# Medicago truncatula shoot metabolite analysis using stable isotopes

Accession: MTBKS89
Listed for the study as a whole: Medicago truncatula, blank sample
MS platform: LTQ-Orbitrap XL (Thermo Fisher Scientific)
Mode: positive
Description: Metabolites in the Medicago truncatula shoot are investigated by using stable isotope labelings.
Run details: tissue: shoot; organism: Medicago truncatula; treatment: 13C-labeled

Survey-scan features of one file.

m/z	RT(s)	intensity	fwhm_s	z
1105.545	1640	1.1e6	11	1
975.518	1642	1.2e6	8	1
600.328	1644	1.8e6	8	-
601.331	1644	1.8e6	8	-
599.324	1644	1.4e6	8	-
602.334	1644	1.3e6	11	1
598.321	1644	8.1e5	11	-
558.183	1646	9.6e5	8	-
559.186	1646	9.5e5	8	-
560.189	1646	7.7e5	8	-
557.179	1646	7.4e5	8	-
252.217	1653	1.0e6	14	1
1238.582	1655	1.8e6	9	1
1089.513	1655	1.6e6	9	1
1221.555	1655	1.4e6	9	1
630.255	1655	1.0e6	9	2
957.471	1655	9.4e5	9	1
503.338	1655	7.9e5	9	1
825.428	1679	7.7e5	14	1
1106.539	1682	2.4e6	14	1
1089.513	1682	1.7e6	12	1
957.470	1682	1.2e6	16	1
494.282	1693	1.1e6	9	-
477.256	1693	9.7e5	11	-
493.279	1693	9.2e5	9	-
476.252	1693	9.0e5	11	-
495.286	1693	8.1e5	9	1
478.259	1693	7.5e5	11	1
595.393	1700	1.3e6	11	-
596.396	1700	1.2e6	11	-
597.400	1700	1.1e6	11	1
594.390	1700	9.9e5	11	-
811.412	1700	9.9e5	11	1
615.354	1700	7.7e5	11	1
593.386	1700	7.3e5	11	-
974.497	1702	4.3e6	15	1
503.338	1702	4.3e6	13	1
457.332	1702	4.3e6	13	1
679.370	1702	4.0e6	13	1
957.471	1702	3.9e6	11	1
825.428	1702	2.5e6	11	1
979.453	1702	1.2e6	15	1
661.359	1702	1.0e6	13	1
498.213	1702	9.9e5	15	2
985.465	1715	7.9e5	12	1
689.382	1738	8.1e5	9	-
690.386	1738	7.7e5	9	-
691.389	1738	7.3e5	9	1
688.379	1738	7.3e5	9	-
477.284	1741	1.0e6	10	-
376.163	1741	7.7e5	10	-
449.253	1742	1.4e7	10	-
450.256	1742	1.3e7	10	-
448.249	1742	1.1e7	10	-
451.259	1742	7.7e6	10	1
447.246	1742	7.3e6	10	-
446.243	1742	4.0e6	10	-
454.208	1742	4.0e6	10	-
455.211	1742	3.7e6	10	-
453.205	1742	3.3e6	10	-
452.202	1742	2.3e6	10	-
445.239	1742	2.3e6	10	-
456.215	1742	2.1e6	10	1
451.199	1742	1.5e6	10	2
880.472	1742	1.3e6	9	-
879.469	1742	1.3e6	9	-
881.475	1742	1.3e6	9	1
444.236	1742	1.1e6	10	-
478.287	1742	1.1e6	10	-
878.465	1742	1.1e6	9	-
358.153	1742	1.0e6	10	-
177.149	1742	9.5e5	10	1
359.156	1742	9.4e5	10	-
256.084	1742	9.2e5	10	-
863.445	1742	8.4e5	7	-
476.281	1742	8.1e5	10	-
357.149	1742	7.8e5	10	-
864.449	1742	7.7e5	9	1
257.088	1742	7.6e5	9	-
862.442	1742	7.5e5	9	-
877.462	1742	7.5e5	9	-
377.167	1742	7.1e5	10	-
171.149	1800	1.2e6	12	1
959.522	1827	3.0e6	12	1
477.284	1888	1.8e6	11	-
478.287	1888	1.7e6	11	-
476.281	1888	1.2e6	11	-
479.291	1888	1.1e6	11	1
477.284	1907	5.4e6	10	-
478.287	1907	5.2e6	10	-
476.281	1907	4.1e6	10	-
479.291	1907	3.0e6	10	1
475.277	1907	2.5e6	10	-
474.274	1907	1.4e6	10	-
482.239	1907	1.3e6	10	-
483.243	1907	1.3e6	10	-
481.236	1907	1.0e6	10	-
480.233	1907	8.0e5	10	-
484.246	1907	7.7e5	10	1
473.271	1907	7.4e5	10	-
490.287	1923	7.8e5	12	-
489.284	1923	7.2e5	12	-
477.284	1937	8.4e5	9	-
478.288	1937	7.8e5	9	-
491.300	1956	1.1e7	11	-
492.303	1956	1.1e7	11	-
493.306	1956	6.7e6	11	1
489.293	1956	4.4e6	11	-
497.259	1956	2.2e6	11	-
488.290	1956	2.1e6	11	-
965.569	1956	1.6e6	8	1
495.252	1956	1.6e6	11	-
964.566	1956	1.6e6	8	-
963.563	1956	1.4e6	8	-
498.262	1956	1.3e6	11	1
490.296	1957	8.1e6	11	-
496.255	1957	2.2e6	11	-
962.559	1957	1.0e6	8	-
494.249	1957	9.8e5	11	-
487.287	1957	9.7e5	11	-
596.350	1992	2.2e6	11	-
595.347	1992	1.8e6	11	-
597.354	1992	1.8e6	11	1
594.344	1992	1.1e6	11	-
492.303	2008	1.1e6	12	-
491.300	2008	1.1e6	12	-
490.296	2008	8.1e5	12	-
1085.694	2015	1.1e6	12	-
1084.690	2015	7.6e5	12	-
1087.700	2018	1.8e6	12	1
1086.697	2018	1.5e6	12	-
984.665	2034	2.9e6	11	1
983.662	2034	2.8e6	11	-
982.658	2034	2.4e6	11	-
981.655	2034	1.9e6	11	-
943.528	2034	1.5e6	14	1
980.652	2034	1.3e6	11	-
979.649	2034	9.6e5	11	-
199.181	2149	2.2e6	14	1
1114.709	2171	8.0e6	16	1
1113.706	2171	6.9e6	14	-
1112.703	2171	5.6e6	14	-
1111.699	2171	4.1e6	16	-
1110.696	2171	2.8e6	16	-
1109.693	2171	1.9e6	16	-
1069.559	2171	1.3e6	16	1
1108.690	2171	1.3e6	14	-
1107.687	2171	7.7e5	16	-
249.206	2214	1.8e6	17	1
294.264	2214	1.2e6	15	1
271.188	2216	1.2e6	15	1
387.181	2220	7.0e6	11	1
409.163	2220	2.2e6	14	1
790.381	2220	1.0e6	9	1
795.336	2220	7.6e5	9	1
404.207	2222	6.3e6	11	1
432.239	2223	1.1e7	14	1
1201.714	2252	8.3e5	14	1
498.361	2448	7.6e5	12	-
358.369	2478	1.4e6	9	1
374.364	2501	1.7e6	11	1
472.354	2651	7.2e5	15	-
758.571	2684	6.3e6	549	1
783.574	2745	1.0e6	512	-
786.493	2768	9.2e5	34	-
338.342	2779	6.3e6	65	-
339.346	2784	1.4e6	65	-
714.553	2785	1.5e6	57	1
782.571	2803	2.2e6	516	-
760.577	2803	7.7e5	536	-
762.493	2865	1.4e6	46	1
226.159	2908	7.3e5	10	1
770.579	2920	1.4e6	82	1
775.534	2920	9.0e5	76	-
591.499	2944	2.6e6	61	1
933.635	2948	1.5e6	55	-
753.553	2948	7.7e5	57	1
937.587	2950	1.4e6	59	1
932.632	2962	2.8e6	55	-
534.286	2966	7.4e5	10	1
615.499	3006	2.1e6	44	1
795.582	3013	2.2e6	46	-
794.579	3018	4.6e6	46	-
799.534	3018	2.1e6	48	1
280.264	3095	2.5e6	13	1
1072.309	3102	2.0e6	137	1
716.568	3136	8.6e5	32	1
924.271	3168	7.3e5	45	1
960.663	3170	1.2e6	45	1
965.619	3170	1.2e6	47	1
282.280	3316	5.8e6	17	1
628.196	3324	1.0e6	13	1
429.373	3356	7.7e5	27	1
798.610	3356	7.4e5	41	1
803.565	3358	7.5e5	41	1
